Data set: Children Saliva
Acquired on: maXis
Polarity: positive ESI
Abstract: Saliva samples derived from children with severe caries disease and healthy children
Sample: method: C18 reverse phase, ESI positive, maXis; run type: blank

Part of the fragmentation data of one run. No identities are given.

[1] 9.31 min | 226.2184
idx  Product m/z  norm. int.
1  226.216  1000
2  98.102  164
3  208.185  109

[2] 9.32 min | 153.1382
idx  Product m/z  norm. int.
1  153.140  1000
2  153.100  264
3  152.695  69
4  153.573  56

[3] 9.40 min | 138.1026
idx  Product m/z  norm. int.
1  138.102  1000
2  110.060  125

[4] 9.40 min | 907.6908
idx  Product m/z  norm. int.
1  601.490  1000
2  433.296  782
3  602.496  402
4  747.582  264
5  179.003  234
6  745.583  193
7  434.305  186
8  577.403  186
9  475.409  182
10  164.987  156
11  307.210  151
12  435.295  143
13  180.982  137
14  745.638  129

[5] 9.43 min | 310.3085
idx  Product m/z  norm. int.
1  310.307  1000
2  268.300  194
3  85.090  144
4  234.090  110
5  293.706  38

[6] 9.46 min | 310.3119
idx  Product m/z  norm. int.
1  268.294  1000
2  275.236  393

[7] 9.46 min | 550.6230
idx  Product m/z  norm. int.
1  550.625  1000
2  113.135  280
3  218.058  220
4  306.154  183
5  371.092  177
6  211.016  139
7  369.238  131
8  474.269  123
9  511.068  113
10  298.352  111
11  282.278  107
12  305.144  105
13  507.448  99

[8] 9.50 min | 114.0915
idx  Product m/z  norm. int.
1  114.091  1000
2  83.056  28

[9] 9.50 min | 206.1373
idx  Product m/z  norm. int.
1  206.135  1000
2  177.114  373
3  102.068  370
4  107.071  190
5  165.113  164
6  166.863  106
7  164.093  58
8  188.120  39

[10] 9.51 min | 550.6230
idx  Product m/z  norm. int.
1  193.012  1000
2  101.073  741
3  422.033  676
4  105.001  583
5  175.147  583
6  488.127  575
7  306.135  568
8  529.401  439
9  436.290  367
10  547.381  360
11  436.331  151
12  547.072  108

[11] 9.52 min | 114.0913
idx  Product m/z  norm. int.
1  114.091  1000
2  86.059  58

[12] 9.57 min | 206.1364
idx  Product m/z  norm. int.
1  188.129  1000
2  177.109  851
3  76.081  622
4  158.985  591
5  98.061  543
6  149.085  496
7  201.048  354

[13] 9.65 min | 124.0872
idx  Product m/z  norm. int.
1  124.086  1000
2  105.951  19

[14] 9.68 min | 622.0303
idx  Product m/z  norm. int.
1  622.033  1000
2  477.987  104
3  413.973  83
4  540.005  70
5  542.008  66
6  619.531  61
7  290.906  53
8  333.948  52
9  450.286  51
10  373.969  50
11  478.208  49
12  457.978  45
13  315.285  41
14  229.912  37

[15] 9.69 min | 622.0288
idx  Product m/z  norm. int.
1  622.027  1000
2  332.941  129
3  309.954  124
4  290.933  118
5  619.610  118
6  268.934  116
7  336.950  116
8  619.405  74
9  85.995  72
10  373.961  72
11  558.022  71
12  227.916  65
13  536.396  63
14  478.985  62

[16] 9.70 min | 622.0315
idx  Product m/z  norm. int.
1  622.029  1000
2  415.968  127
3  331.946  105
4  228.911  100
5  392.030  94
6  287.943  87
7  540.018  87
8  267.936  85
9  619.445  77
10  539.990  76
11  455.992  75
12  225.926  69
13  413.971  68
14  206.969  66

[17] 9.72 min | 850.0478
idx  Product m/z  norm. int.
1  808.005  1000
2  850.046  248
3  343.086  165
4  319.934  150
5  397.363  149
6  495.255  149
7  848.130  135
8  254.998  131
9  348.976  131
10  547.378  131
11  584.953  127
12  761.487  115
13  564.974  103
14  809.009  103

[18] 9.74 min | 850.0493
idx  Product m/z  norm. int.
1  808.009  1000
2  850.049  350
3  675.984  225
4  808.991  221
5  101.074  195
6  411.936  176
7  338.921  174
8  835.349  169
9  232.968  146
10  432.990  136
11  356.073  124
12  563.586  120
13  462.013  117
14  810.025  115

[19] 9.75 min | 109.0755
idx  Product m/z  norm. int.
1  109.077  1000
2  109.092  369
3  108.068  281

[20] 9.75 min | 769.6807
idx  Product m/z  norm. int.
1  769.674  1000
2  766.813  219
3  767.818  172
4  435.275  141
5  210.991  116
6  194.996  115
7  178.999  112
8  198.017  94
9  223.030  94
10  230.005  94
11  181.981  90
12  387.273  86
13  281.105  83
14  165.009  82

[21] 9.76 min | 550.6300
idx  Product m/z  norm. int.
1  550.637  1000
2  275.184  463
3  509.524  220
4  297.345  176
5  547.593  41

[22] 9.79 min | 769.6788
idx  Product m/z  norm. int.
1  769.673  1000
2  178.999  180
3  164.984  123
4  767.820  106
5  196.980  96
6  197.014  71
7  213.008  69
8  180.981  65
9  766.809  58
10  222.011  43
11  228.994  42
12  195.999  38
13  268.092  38
14  449.275  33

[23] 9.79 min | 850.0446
idx  Product m/z  norm. int.
1  807.994  1000
2  165.939  175
3  655.973  173
4  320.927  160
5  850.043  154
6  469.963  137
7  809.009  124
8  323.127  120
9  240.997  116
10  297.974  112
11  543.949  112
12  563.977  103
13  675.988  80
14  679.495  80

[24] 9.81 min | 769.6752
idx  Product m/z  norm. int.
1  769.672  1000
2  179.001  172
3  767.820  94
4  197.011  92
5  766.814  75
6  180.979  66
7  164.987  63
8  194.999  53
9  231.082  42
10  166.016  41
11  210.991  39
12  117.091  36
13  220.032  35
14  269.089  31

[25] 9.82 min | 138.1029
idx  Product m/z  norm. int.
1  138.102  1000
2  96.082  325

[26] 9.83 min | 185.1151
idx  Product m/z  norm. int.
1  129.067  1000
2  161.966  835
3  143.939  722
4  163.991  619
5  127.973  505

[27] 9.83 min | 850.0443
idx  Product m/z  norm. int.
1  850.042  1000
2  807.991  548
3  808.031  515
4  675.969  361
5  269.949  306
6  828.836  239
7  543.952  218
8  388.992  209
9  563.981  203
10  101.066  191
11  432.918  185
12  245.934  179
13  517.748  173
14  276.971  170

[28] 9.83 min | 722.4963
idx  Product m/z  norm. int.
1  663.445  1000
2  664.457  518
3  495.267  454
4  607.400  357
5  383.139  341
6  551.328  247
7  439.201  198
8  553.332  167
9  327.074  159
10  256.280  154
11  239.001  152
12  609.375  143
13  720.409  134
14  210.990  130

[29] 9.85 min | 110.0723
idx  Product m/z  norm. int.
1  109.081  1000
2  110.073  750
3  110.055  489

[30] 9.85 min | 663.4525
idx  Product m/z  norm. int.
1  663.460  1000
2  495.262  781
3  608.382  403
4  418.424  204
5  439.209  176
6  495.306  173
7  661.506  171
8  480.228  156
9  609.388  151
10  607.399  87
11  571.462  41

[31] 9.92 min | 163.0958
idx  Product m/z  norm. int.
1  121.074  1000

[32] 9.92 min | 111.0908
idx  Product m/z  norm. int.
1  111.091  1000
2  100.950  107

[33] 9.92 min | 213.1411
idx  Product m/z  norm. int.
1  213.142  1000
2  95.006  195
3  97.102  148
4  101.070  134
5  171.188  123
6  154.165  106

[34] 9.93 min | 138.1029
idx  Product m/z  norm. int.
1  137.106  1000
2  138.101  859
3  137.070  251
4  138.066  177

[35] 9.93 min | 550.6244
idx  Product m/z  norm. int.
1  550.629  1000
2  208.095  136
3  294.241  108
4  371.114  81
5  548.437  81
6  299.350  59
7  547.439  51
8  531.460  48
9  547.326  45

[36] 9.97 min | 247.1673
idx  Product m/z  norm. int.
1  124.086  1000
2  125.084  224
3  206.101  94
4  117.974  81
5  193.153  80
6  231.134  78
7  206.907  69
8  165.109  68
9  170.992  62
10  224.923  59
11  207.034  58
12  240.877  56

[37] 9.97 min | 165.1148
idx  Product m/z  norm. int.
1  165.112  1000
2  115.964  253
3  125.984  252
4  149.089  177
5  124.088  137
6  106.042  121
7  124.108  119
8  129.038  119
9  107.060  115
10  130.961  108
11  147.985  100
12  137.969  90
13  148.087  79
14  125.083  68

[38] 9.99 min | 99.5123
idx  Product m/z  norm. int.
1  88.004  1000
2  97.009  955
3  87.002  420
4  98.003  234
5  83.997  159
6  79.019  82
7  76.932  81
8  78.999  73
9  90.954  64

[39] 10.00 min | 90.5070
idx  Product m/z  norm. int.
1  88.003  1000
2  83.994  312
3  89.002  279
4  78.999  196
5  87.008  196
6  79.995  144
7  77.995  142
8  83.026  124

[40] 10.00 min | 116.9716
idx  Product m/z  norm. int.
1  116.971  1000
2  84.959  424
3  113.961  420
4  75.950  340
5  74.935  336
6  94.944  305
7  97.991  298

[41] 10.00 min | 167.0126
idx  Product m/z  norm. int.
1  125.985  1000
2  84.959  892
3  143.997  588
4  162.008  160
5  84.992  101
6  100.024  88
7  85.962  76
8  159.982  68
9  126.016  66
10  124.086  62
11  167.011  55
12  145.994  49

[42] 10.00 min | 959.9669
idx  Product m/z  norm. int.
1  959.966  1000
2  230.891  152
3  318.781  114
4  781.512  100
5  291.956  86
6  337.853  77
7  849.561  74
8  572.820  73
9  473.780  72
10  420.659  67
11  927.395  66
12  254.944  64
13  715.664  62
14  246.819  60
